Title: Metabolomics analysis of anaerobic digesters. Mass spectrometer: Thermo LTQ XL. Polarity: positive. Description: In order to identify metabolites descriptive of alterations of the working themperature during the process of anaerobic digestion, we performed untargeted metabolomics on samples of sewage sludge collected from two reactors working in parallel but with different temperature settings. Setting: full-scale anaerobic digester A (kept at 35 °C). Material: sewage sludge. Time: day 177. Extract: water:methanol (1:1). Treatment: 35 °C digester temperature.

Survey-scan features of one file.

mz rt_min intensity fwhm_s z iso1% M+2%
200.018 16.93 2.1e4 11 - - -
306.263 16.94 1.1e4 11 - - -
165.965 16.96 1.3e4 45 - - -
155.154 16.96 1.3e4 29 - - -
326.068 16.96 1.3e4 12 - - -
204.141 16.96 1.0e4 23 - - -
139.987 16.96 8.6e3 15 - - -
223.011 16.96 8.4e3 12 - - -
435.250 16.97 2.2e4 25 - - -
241.528 16.97 1.4e4 36 - - -
109.076 16.97 1.2e4 19 - - -
185.021 16.97 9.6e3 4 - - -
168.123 16.97 9.2e3 12 - - -
325.073 16.99 1.5e4 10 - - -
81.520 16.99 1.1e4 15 - - -
143.994 16.99 8.5e3 5 - - -
268.097 17.00 2.1e4 12 - - -
232.929 17.00 1.1e4 22 - - -
256.949 17.00 1.1e4 4 - - -
172.907 17.00 9.2e3 8 - - -
182.031 17.02 2.2e4 12 - - -
158.987 17.02 1.4e4 30 - - -
90.526 17.02 9.6e3 8 - - -
286.121 17.03 1.1e4 16 - - -
96.921 17.03 1.1e4 29 - - -
112.895 17.05 2.7e4 44 - - -
104.992 17.06 1.7e4 20 - - -
307.488 17.06 1.3e4 11 - - -
164.140 17.06 1.1e4 24 - - -
256.939 17.06 1.1e4 16 - - -
356.472 17.06 9.5e3 8 - - -
114.892 17.06 9.3e3 21 - - -
358.368 17.06 8.6e3 19 - - -
208.990 17.06 8.2e3 12 - - -
165.109 17.08 1.5e5 13 1 6 -
302.305 17.08 8.5e3 4 - - -
256.950 17.09 1.2e4 9 - - -
321.131 17.09 1.2e4 25 - - -
330.336 17.09 9.8e3 28 - - -
197.960 17.09 7.6e3 12 - - -
200.018 17.11 2.2e4 20 - - -
151.096 17.12 1.5e4 8 - - -
157.999 17.12 7.3e3 15 - - -
164.107 17.14 6.7e4 10 - - -
98.975 17.14 2.3e4 11 - - -
220.021 17.14 1.6e4 21 - - -
277.477 17.14 1.3e4 12 - - -
191.022 17.14 9.7e3 25 - - -
358.012 17.15 1.3e4 20 - - -
274.274 17.15 1.1e4 25 - - -
200.014 17.15 8.7e3 10 - - -
286.120 17.17 1.1e4 5 - - -
197.955 17.17 1.1e4 25 - - -
74.096 17.18 9.0e4 4 - - -
81.988 17.18 3.9e4 6 - - -
164.102 17.18 1.6e4 11 - - -
162.989 17.18 7.4e3 14 - - -
59.053 17.20 7.9e3 22 - - -
164.113 17.21 5.4e4 21 - - -
105.042 17.21 1.0e4 6 - - -
306.264 17.21 1.0e4 17 - - -
64.015 17.23 4.0e5 4 - - -
287.116 17.23 7.3e4 33 - - -
114.892 17.23 7.7e3 16 - - -
223.010 17.23 7.3e3 5 - - -
200.018 17.24 2.4e4 12 - - -
377.007 17.24 1.9e4 29 - - -
455.348 17.24 1.7e4 30 - - -
159.999 17.24 1.1e4 6 - - -
256.954 17.24 1.1e4 12 - - -
74.096 17.27 1.1e5 4 - - -
117.113 17.27 1.5e4 6 - - -
206.992 17.27 1.3e4 61 - - -
167.964 17.27 9.0e3 10 - - -
158.985 17.29 1.7e4 38 - - -
167.110 17.29 1.1e4 12 - - -
551.354 17.29 8.7e3 6 - - -
163.132 17.29 8.0e3 10 - - -
289.113 17.29 7.7e3 11 - - -
81.987 17.30 4.3e4 11 - - -
104.107 17.32 1.0e4 9 - - -
104.107 17.33 1.4e4 56 - - -
200.028 17.35 1.8e4 8 - - -
240.015 17.35 1.1e4 26 - - -
164.120 17.35 8.6e3 11 - - -
286.106 17.35 7.9e3 7 - - -
287.116 17.36 7.2e4 10 1 18 -
391.284 17.36 1.3e4 13 - - -
139.991 17.36 1.1e4 22 - - -
256.948 17.36 1.0e4 9 - - -
172.907 17.36 8.4e3 12 - - -
256.939 17.36 8.3e3 11 - - -
164.103 17.39 2.7e4 12 - - -
98.975 17.39 1.8e4 4 - - -
326.067 17.39 1.2e4 13 - - -
277.477 17.39 1.0e4 7 - - -
218.943 17.39 9.1e3 8 - - -
109.076 17.39 9.0e3 13 - - -
200.042 17.40 1.1e4 41 - - -
208.990 17.40 8.2e3 11 - - -
